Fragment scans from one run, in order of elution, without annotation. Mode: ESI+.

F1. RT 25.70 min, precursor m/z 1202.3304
1185.0422/8 | 503.0459/54 | 429.0140/100 | 415.0027/8 | 358.9626/7 | 355.0133/68 | 340.9800/36 | 324.9871/13
280.9903/44 | 266.9704/8

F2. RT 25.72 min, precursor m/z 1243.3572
1226.9974/52 | 1225.9597/100 | 1214.1179/6 | 1209.1616/6 | 1193.1149/7 | 1112.5636/6 | 967.0035/6 | 962.9258/8
895.8986/11 | 789.7129/10

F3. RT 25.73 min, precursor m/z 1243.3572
1226.7338/6 | 1225.8502/73 | 1224.8862/100 | 1207.9994/5 | 1184.8627/5 | 1182.4103/6 | 1159.0037/6 | 1110.8430/9

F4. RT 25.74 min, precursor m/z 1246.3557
1229.2296/50 | 1228.1797/100 | 1224.4578/20 | 1207.0511/29 | 1203.0634/20 | 1191.1150/31 | 1188.0706/48 | 1182.2778/25
1114.6022/18 | 1079.0221/27

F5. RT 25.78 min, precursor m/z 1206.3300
505.1240/63 | 504.2775/38 | 432.1278/43 | 431.1021/100 | 430.1541/75 | 429.1195/93 | 357.1573/66 | 355.0326/75
342.0572/41 | 341.0327/38

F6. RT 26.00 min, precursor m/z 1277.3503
355.0702/55 | 341.0171/46 | 299.0616/33 | 281.0511/90 | 266.9992/32 | 225.0424/55 | 221.0843/100 | 207.0326/31
149.0447/52 | 147.0656/42

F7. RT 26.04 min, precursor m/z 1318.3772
1301.7808/46 | 1301.0651/32 | 1288.6117/42 | 1283.3123/58 | 1280.8617/56 | 1269.7593/100 | 1245.8663/25 | 1051.7124/35
586.5956/23 | 544.6812/40

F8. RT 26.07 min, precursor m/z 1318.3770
1301.0320/100 | 1299.6935/66 | 1273.8081/22 | 1268.5385/35 | 1262.8081/37 | 1261.8521/32 | 1260.6062/46 | 1257.9388/44
1251.0444/33 | 1217.0693/36

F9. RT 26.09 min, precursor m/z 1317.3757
1301.4675/11 | 1299.9069/40 | 1298.9789/100 | 1286.6432/15 | 1281.9797/12 | 1270.8540/11 | 1256.8270/22 | 1230.1118/11
1228.0420/16 | 1030.8519/16

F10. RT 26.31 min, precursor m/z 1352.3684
504.1822/30 | 503.0597/37 | 431.1102/29 | 430.0770/58 | 429.0775/88 | 357.0643/24 | 356.0726/26 | 355.0558/100
340.9958/46 | 281.0654/29

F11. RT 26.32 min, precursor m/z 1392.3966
1374.9735/100 | 1373.8451/75 | 1355.7916/25 | 1346.4099/35 | 1333.1960/30 | 1327.7113/34 | 1326.9717/45 | 1319.1248/35
1297.0441/55 | 791.7296/25

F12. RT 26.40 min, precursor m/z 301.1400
283.2897/100 | 282.2516/49 | 259.2642/20 | 255.1808/19 | 245.1329/83 | 244.2344/19 | 195.1341/18 | 189.1688/28
171.0278/17 | 133.1460/15

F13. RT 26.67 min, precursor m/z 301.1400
283.3129/94 | 245.0701/100 | 241.1478/40 | 239.9391/19 | 215.1487/19 | 199.1855/28 | 189.2284/44 | 171.1365/30
147.1834/18 | 106.0224/17

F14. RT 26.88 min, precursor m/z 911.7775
868.6006/89 | 224.7570/81 | 95.0852/100

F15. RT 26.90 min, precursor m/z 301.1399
283.1826/100 | 273.2311/16 | 255.3069/13 | 245.1678/40 | 241.1391/30 | 240.1503/21 | 177.0292/13 | 171.1397/26
159.0796/16 | 97.0875/13

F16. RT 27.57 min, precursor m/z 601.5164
601.5120/53 | 545.5002/77 | 527.4764/64 | 509.4401/23 | 339.2827/49 | 337.2598/20 | 319.2680/100 | 265.2380/74
263.2169/67 | 245.2219/29

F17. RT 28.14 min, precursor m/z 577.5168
577.5236/84 | 503.4877/11 | 321.2981/14 | 313.2738/43 | 265.2520/100 | 247.2314/23 | 239.2199/44 | 151.1458/8
149.1321/8 | 135.1365/12

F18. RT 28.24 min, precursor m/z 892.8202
874.8665/16 | 618.6161/14 | 605.5625/19 | 604.6271/53 | 603.6790/20 | 593.5075/38 | 592.6100/100 | 591.7769/42
590.9769/10 | 578.6106/11

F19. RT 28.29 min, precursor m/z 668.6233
651.7109/10 | 650.6506/4 | 371.3389/66 | 370.3735/100 | 369.4113/56

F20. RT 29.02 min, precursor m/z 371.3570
288.2844/62 | 274.2881/56 | 260.2686/67 | 258.2827/66 | 244.2567/100 | 243.2602/51 | 234.2830/39 | 230.2412/34
216.2178/43 | 204.2492/37

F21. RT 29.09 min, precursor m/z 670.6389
653.4844/71 | 652.6649/70 | 651.5074/18 | 635.1825/29 | 371.3900/82 | 370.4181/100 | 369.3466/74 | 303.2352/87
301.1790/16 | 283.2466/23

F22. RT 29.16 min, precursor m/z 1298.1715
1283.1815/28 | 1282.1268/26 | 1281.0033/40 | 1280.0229/100 | 1270.0538/19 | 1269.0250/17 | 1268.1515/34 | 1263.9022/24
1239.1342/24 | 1047.4757/15

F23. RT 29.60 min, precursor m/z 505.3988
505.3918/55 | 497.4772/31 | 496.8522/100 | 488.1994/27 | 487.3320/57 | 486.2783/15 | 461.2499/18 | 447.1389/30
446.1524/17 | 445.0807/45

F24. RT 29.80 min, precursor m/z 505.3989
496.9230/100 | 488.4538/17 | 487.1688/77 | 469.1714/16 | 463.1696/11 | 447.1517/32 | 445.1659/28 | 411.2032/11
329.1934/11 | 327.9741/10

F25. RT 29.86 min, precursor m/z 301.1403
285.1819/4 | 273.2656/8 | 245.1183/100 | 241.1152/6 | 229.2648/9 | 220.0381/6 | 171.0581/5 | 156.0787/6
149.1230/12 | 123.0789/8

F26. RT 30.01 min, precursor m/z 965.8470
965.8391/100 | 709.5726/5 | 685.5745/4 | 684.4823/7 | 683.5674/73 | 681.6302/4 | 661.5988/8 | 626.4283/4
625.4924/48 | 603.5073/4

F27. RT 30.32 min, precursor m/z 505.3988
505.4036/53 | 496.8868/69 | 488.5912/22 | 487.3230/100 | 469.2546/12 | 463.2589/11 | 447.1239/27 | 445.1171/21
388.9966/13 | 386.8460/12

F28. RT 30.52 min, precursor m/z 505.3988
496.9318/100 | 487.4473/71 | 486.5593/19 | 475.4267/16 | 469.1965/16 | 447.1361/36 | 445.1489/19 | 428.9956/14
387.0018/16 | 362.1815/13

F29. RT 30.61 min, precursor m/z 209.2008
190.9961/80 | 167.0257/43 | 149.0103/100 | 139.1357/21 | 100.1382/5

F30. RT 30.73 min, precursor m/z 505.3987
497.5792/16 | 496.8733/100 | 487.4135/80 | 486.4310/17 | 447.8647/16 | 447.0241/59 | 445.2116/35 | 420.2950/16
393.2440/19 | 389.3452/17

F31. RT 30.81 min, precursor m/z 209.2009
190.9786/91 | 182.1622/26 | 166.9742/58 | 149.0076/100 | 139.1022/24 | 100.1233/8

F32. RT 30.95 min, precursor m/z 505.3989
505.4047/41 | 497.0271/100 | 488.3562/26 | 487.3671/55 | 469.5164/17 | 447.0662/52 | 445.0284/28 | 419.9166/17
387.2753/19 | 281.3250/14

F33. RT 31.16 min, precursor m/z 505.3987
496.8426/100 | 488.3640/28 | 487.3469/65 | 447.0636/32 | 445.3159/43 | 444.7072/10 | 420.0712/27 | 402.9823/9
386.9597/23 | 253.0618/20

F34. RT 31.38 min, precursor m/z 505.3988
497.5236/29 | 496.8927/100 | 488.3906/27 | 487.5141/89 | 469.1249/22 | 447.1633/66 | 445.7954/29 | 444.8607/31
420.9421/29 | 419.9543/38

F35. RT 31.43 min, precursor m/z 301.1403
301.1427/100 | 283.9873/2 | 283.2022/5 | 256.8880/1 | 253.0186/1 | 245.1037/13 | 199.0618/3 | 189.1547/2
182.9078/1 | 171.0247/1

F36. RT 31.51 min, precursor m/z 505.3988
496.9968/100 | 488.3617/34 | 487.3286/61 | 463.1186/15 | 447.7828/17 | 447.0315/43 | 445.4146/54 | 419.9725/19
386.8033/26 | 329.2632/23

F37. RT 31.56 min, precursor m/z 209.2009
190.9671/90 | 182.2031/17 | 167.0001/52 | 149.0437/100 | 139.0828/18

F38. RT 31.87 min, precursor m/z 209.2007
190.9839/89 | 182.1407/24 | 167.0044/56 | 148.9920/100 | 139.0573/23 | 100.0793/6

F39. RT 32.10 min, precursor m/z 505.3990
496.9006/100 | 488.3553/31 | 487.3516/54 | 486.4854/12 | 469.2247/10 | 447.0706/46 | 445.2340/28 | 420.1129/12
388.9095/11 | 253.0922/9

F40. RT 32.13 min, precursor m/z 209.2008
191.0146/82 | 182.1694/21 | 167.0329/47 | 149.0120/100 | 139.0443/24

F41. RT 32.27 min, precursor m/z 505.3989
496.9466/100 | 488.3359/41 | 487.4999/70 | 486.7901/24 | 469.4508/17 | 447.1982/46 | 445.3026/46 | 419.9682/19
389.2126/21 | 357.1778/19

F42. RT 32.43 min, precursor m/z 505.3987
497.0318/100 | 488.2909/25 | 487.2117/89 | 448.0033/17 | 447.1734/59 | 445.1345/44 | 420.0020/13 | 388.9722/12
386.9423/12 | 253.2657/17

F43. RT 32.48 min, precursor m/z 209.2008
190.9828/75 | 182.1736/22 | 167.0069/45 | 148.9949/100 | 139.1126/23

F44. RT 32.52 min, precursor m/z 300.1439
283.0422/5 | 282.3011/100 | 258.0771/11 | 239.9321/42 | 231.9978/16 | 199.1216/42 | 153.1194/25 | 115.1071/37

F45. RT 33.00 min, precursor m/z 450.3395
432.1501/79 | 337.2316/79 | 308.0584/92 | 290.0436/100 | 222.0313/54 | 216.9811/54 | 212.9562/52 | 150.9562/55
128.9521/55 | 100.8580/49

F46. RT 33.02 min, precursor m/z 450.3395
433.3081/55 | 432.2758/100 | 406.3144/20 | 392.1991/53 | 391.2511/77 | 390.0403/33 | 374.9152/22 | 364.9877/33
291.2394/33 | 290.1820/43

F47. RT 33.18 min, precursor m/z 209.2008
190.9976/90 | 182.1722/25 | 167.0093/53 | 149.0078/100 | 139.0898/24 | 100.0988/7

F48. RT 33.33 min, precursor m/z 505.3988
496.9628/100 | 488.3882/14 | 487.4907/73 | 486.6996/24 | 463.1368/13 | 460.6813/11 | 447.0691/28 | 445.2680/28
420.0918/14 | 387.0728/15

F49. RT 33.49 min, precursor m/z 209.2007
191.0311/86 | 182.2182/22 | 167.0111/59 | 148.9973/100 | 139.1143/21

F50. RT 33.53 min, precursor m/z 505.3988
497.3965/40 | 496.7392/100 | 488.3734/23 | 487.3439/75 | 463.4341/18 | 448.0623/23 | 447.2891/46 | 445.1773/53
423.0387/23 | 336.9657/20

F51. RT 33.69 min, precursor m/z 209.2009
190.9470/86 | 182.1882/21 | 167.0078/50 | 148.9977/100 | 139.0901/19 | 100.0984/5

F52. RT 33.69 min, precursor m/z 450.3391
432.1497/72 | 337.9943/43 | 327.2640/37 | 290.0470/100 | 284.8237/42 | 283.9310/42 | 275.8965/37 | 251.9916/56
233.9824/45 | 225.0711/42

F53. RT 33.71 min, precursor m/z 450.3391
433.3086/48 | 432.3650/100 | 414.2339/42 | 393.1987/41 | 391.9495/42 | 391.1931/84 | 390.2395/51 | 365.0037/60
334.0255/32 | 292.1464/52

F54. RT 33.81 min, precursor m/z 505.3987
496.8794/100 | 488.3720/18 | 487.3443/72 | 461.0215/10 | 447.0872/36 | 446.1831/11 | 444.9966/37 | 420.0747/13
329.0334/18 | 252.9866/10

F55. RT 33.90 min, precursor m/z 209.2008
191.0191/83 | 182.2046/24 | 167.0321/53 | 148.9982/100 | 139.1186/24 | 100.1062/6

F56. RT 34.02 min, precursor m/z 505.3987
497.0651/100 | 488.4921/21 | 487.4579/64 | 469.8372/12 | 447.9817/11 | 447.1372/48 | 446.1827/25 | 445.1201/43
420.9614/17 | 386.9648/22

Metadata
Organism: Homo sapiens
This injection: method: LC-MS positive mode, Orbitrap Velos, CSH column; material: plasma; extract: modified Folch chloroform/methanol
Dataset: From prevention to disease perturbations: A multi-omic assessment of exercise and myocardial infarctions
